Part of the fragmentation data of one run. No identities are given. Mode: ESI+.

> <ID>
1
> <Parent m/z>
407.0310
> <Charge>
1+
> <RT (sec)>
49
215.0160 / 100
145.0344 / 40
195.0500 / 38
239.0397 / 22
127.0240 / 20
185.0656 / 16
213.0604 / 13
117.0398 / 11
211.0448 / 11
189.0242 / 10
END

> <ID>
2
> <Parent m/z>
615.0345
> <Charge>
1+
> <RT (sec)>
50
143.0014 / 100
124.9910 / 95
205.0016 / 85
404.9971 / 83
248.9913 / 72
186.9912 / 70
423.0075 / 50
98.9757 / 46
161.0119 / 33
84.9601 / 26
END

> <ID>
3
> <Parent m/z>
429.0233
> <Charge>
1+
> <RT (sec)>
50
236.9979 / 100
132.9872 / 59
147.0027 / 8
103.0133 / 7
156.9865 / 2
190.9922 / 2
131.0079 / 2
218.9878 / 2
174.9980 / 2
267.0828 / 1
END

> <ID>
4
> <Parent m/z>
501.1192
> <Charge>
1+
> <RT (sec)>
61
147.0027 / 100
381.0768 / 56
103.0133 / 53
441.0966 / 34
177.0132 / 31
241.0280 / 24
501.1165 / 23
237.0342 / 23
145.0235 / 15
207.0244 / 12
END

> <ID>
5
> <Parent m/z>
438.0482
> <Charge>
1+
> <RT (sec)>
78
220.0024 / 100
319.9810 / 56
202.9998 / 44
90.9481 / 43
321.9972 / 39
194.0233 / 39
259.9970 / 38
290.0435 / 34
245.9814 / 33
176.0129 / 32
END

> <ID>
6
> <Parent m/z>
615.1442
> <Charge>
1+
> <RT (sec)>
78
249.0277 / 100
307.0327 / 73
132.9807 / 49
190.9859 / 44
114.9704 / 41
231.0170 / 41
129.0222 / 38
208.9965 / 37
150.9911 / 32
423.0807 / 29
END

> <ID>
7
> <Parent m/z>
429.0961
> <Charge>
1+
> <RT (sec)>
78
237.0342 / 100
161.0183 / 54
229.1011 / 20
147.0391 / 12
191.0290 / 11
175.0339 / 10
118.9717 / 5
120.9873 / 4
257.0960 / 3
227.0852 / 3
END

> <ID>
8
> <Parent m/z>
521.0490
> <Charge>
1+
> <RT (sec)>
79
249.0277 / 100
307.0331 / 56
132.9807 / 51
231.0171 / 42
129.0222 / 42
190.9860 / 41
114.9704 / 41
208.9965 / 34
150.9912 / 30
147.0326 / 24
END

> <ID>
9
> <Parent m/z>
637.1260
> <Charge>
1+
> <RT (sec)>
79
311.0410 / 100
445.0630 / 100
369.0468 / 97
293.0295 / 78
223.0613 / 73
271.0097 / 72
252.9990 / 67
154.9622 / 34
307.0459 / 28
181.0142 / 25
END

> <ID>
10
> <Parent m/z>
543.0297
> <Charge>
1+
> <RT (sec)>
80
292.9609 / 100
369.0466 / 61
311.0404 / 60
271.0100 / 41
223.0611 / 40
445.0630 / 40
293.0300 / 39
252.9988 / 36
350.9655 / 29
274.9509 / 29
END

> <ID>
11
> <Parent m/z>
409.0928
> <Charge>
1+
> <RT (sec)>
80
229.1012 / 100
227.0855 / 18
163.0541 / 18
273.0912 / 13
257.0949 / 11
137.0597 / 8
291.1027 / 8
245.0967 / 7
166.0723 / 6
212.0995 / 6
END

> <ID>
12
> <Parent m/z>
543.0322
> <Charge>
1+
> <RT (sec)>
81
292.9613 / 100
369.0468 / 67
311.0414 / 60
271.0098 / 47
445.0655 / 42
293.0302 / 40
223.0614 / 38
350.9665 / 35
252.9994 / 34
274.9514 / 20
END

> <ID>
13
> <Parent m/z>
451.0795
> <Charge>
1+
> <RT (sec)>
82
259.0162 / 100
197.0158 / 39
269.0938 / 23
161.0183 / 23
215.0518 / 17
237.0344 / 10
187.0323 / 8
120.9873 / 7
201.0106 / 6
154.9691 / 5
END

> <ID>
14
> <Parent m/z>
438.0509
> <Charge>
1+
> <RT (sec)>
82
220.0025 / 100
319.9825 / 63
90.9482 / 47
321.9983 / 43
202.9999 / 42
194.0235 / 41
259.9971 / 40
290.0447 / 40
245.9816 / 38
176.0133 / 31
END

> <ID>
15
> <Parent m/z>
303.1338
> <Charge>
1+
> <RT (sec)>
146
267.1123 / 100
285.1232 / 88
303.1382 / 60
239.1176 / 45
221.1071 / 23
206.0836 / 21
211.1230 / 14
257.1282 / 13
137.0597 / 13
86.0968 / 9
END

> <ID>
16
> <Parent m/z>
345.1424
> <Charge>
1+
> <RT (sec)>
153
345.1428 / 100
163.0602 / 51
327.1306 / 14
328.2478 / 8
266.2478 / 2
274.2003 / 2
186.1235 / 1
285.1205 / 1
259.0786 / 1
268.2253 / 1
END

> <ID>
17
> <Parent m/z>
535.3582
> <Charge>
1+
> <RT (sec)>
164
191.0699 / 100
192.0734 / 50
535.3582 / 49
195.0650 / 49
177.0540 / 36
193.0756 / 34
356.2786 / 34
159.0437 / 29
518.3295 / 26
294.2785 / 24
END

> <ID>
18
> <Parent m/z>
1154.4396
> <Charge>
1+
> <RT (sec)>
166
209.0807 / 100
177.0544 / 25
191.0703 / 19
195.0655 / 14
149.0593 / 8
1107.3101 / 2
1058.4712 / 2
847.6426 / 2
169.9713 / 2
328.2983 / 2
END

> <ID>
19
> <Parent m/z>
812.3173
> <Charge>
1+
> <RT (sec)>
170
209.0804 / 100
177.0543 / 29
191.0699 / 16
195.0648 / 15
149.0594 / 8
159.0438 / 2
227.0909 / 2
121.0647 / 2
135.0439 / 1
END

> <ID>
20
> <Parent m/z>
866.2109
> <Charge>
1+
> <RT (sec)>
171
209.0805 / 100
307.9970 / 62
410.0287 / 60
191.0700 / 41
263.9713 / 26
177.0542 / 20
235.9766 / 19
322.0134 / 16
275.9924 / 13
294.0019 / 13
END

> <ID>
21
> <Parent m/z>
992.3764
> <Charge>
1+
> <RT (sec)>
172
209.0806 / 100
177.0544 / 22
191.0700 / 15
195.0649 / 13
149.0595 / 6
159.0440 / 1
121.0649 / 1
227.0908 / 1
135.0439 / 1
85.0287 / 1
END

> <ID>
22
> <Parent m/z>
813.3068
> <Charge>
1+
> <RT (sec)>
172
209.0807 / 100
177.0542 / 38
191.0699 / 36
210.0845 / 19
195.0651 / 16
407.1879 / 10
149.0595 / 10
121.0651 / 4
228.0939 / 4
159.0437 / 4
END

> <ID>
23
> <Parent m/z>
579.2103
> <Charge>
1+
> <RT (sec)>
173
191.0701 / 100
209.0807 / 73
177.0544 / 66
195.0649 / 41
149.0597 / 28
159.0438 / 21
261.0388 / 6
121.0649 / 5
131.0491 / 4
219.0292 / 3
END

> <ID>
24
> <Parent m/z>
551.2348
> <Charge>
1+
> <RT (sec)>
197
551.2302 / 100
195.0650 / 89
357.1878 / 36
177.0543 / 12
133.0647 / 11
515.2084 / 9
533.2192 / 7
375.1988 / 6
105.0703 / 4
391.1950 / 2
END

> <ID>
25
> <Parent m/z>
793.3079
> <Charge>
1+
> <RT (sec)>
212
793.3077 / 100
377.0682 / 62
439.2276 / 42
599.2681 / 37
583.2759 / 32
379.0830 / 24
581.2510 / 24
181.0486 / 24
775.3017 / 21
203.0532 / 15
END

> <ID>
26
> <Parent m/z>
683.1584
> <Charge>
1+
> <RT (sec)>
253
475.1015 / 100
443.0753 / 26
387.0857 / 19
415.0807 / 14
507.1285 / 9
651.1293 / 4
369.0737 / 4
153.0180 / 3
428.0538 / 3
372.0624 / 3
END

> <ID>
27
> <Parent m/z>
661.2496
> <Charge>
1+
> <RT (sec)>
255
619.2396 / 100
661.2490 / 66
559.2177 / 34
618.2294 / 19
556.1950 / 17
472.1760 / 13
587.2118 / 11
431.1733 / 10
629.2228 / 10
590.2330 / 6
END

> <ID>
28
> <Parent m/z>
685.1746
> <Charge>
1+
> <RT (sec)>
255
316.0569 / 100
491.0962 / 83
287.0546 / 23
317.0658 / 17
523.1243 / 13
301.0359 / 13
491.1627 / 7
189.0541 / 6
121.1019 / 6
83.0863 / 6
END

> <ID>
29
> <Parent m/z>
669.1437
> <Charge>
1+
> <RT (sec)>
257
286.0466 / 100
461.0857 / 56
287.0544 / 22
190.0621 / 12
257.0440 / 11
258.0520 / 5
189.0545 / 5
475.1019 / 3
493.1114 / 2
285.0392 / 2
END

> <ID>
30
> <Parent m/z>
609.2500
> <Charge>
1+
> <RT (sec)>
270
609.2501 / 100
81.0704 / 20
147.1166 / 16
95.0859 / 14
107.0856 / 12
93.0703 / 12
105.0701 / 11
91.9459 / 11
109.1015 / 9
91.0547 / 9
END

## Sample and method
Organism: Stachytarpheta cayennensis
Mass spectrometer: Q Exactive
Method: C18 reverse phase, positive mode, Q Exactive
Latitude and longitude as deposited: 21.59 N, 157.96 W
Material: plant
Extract: methanol-water (4:1)
Study: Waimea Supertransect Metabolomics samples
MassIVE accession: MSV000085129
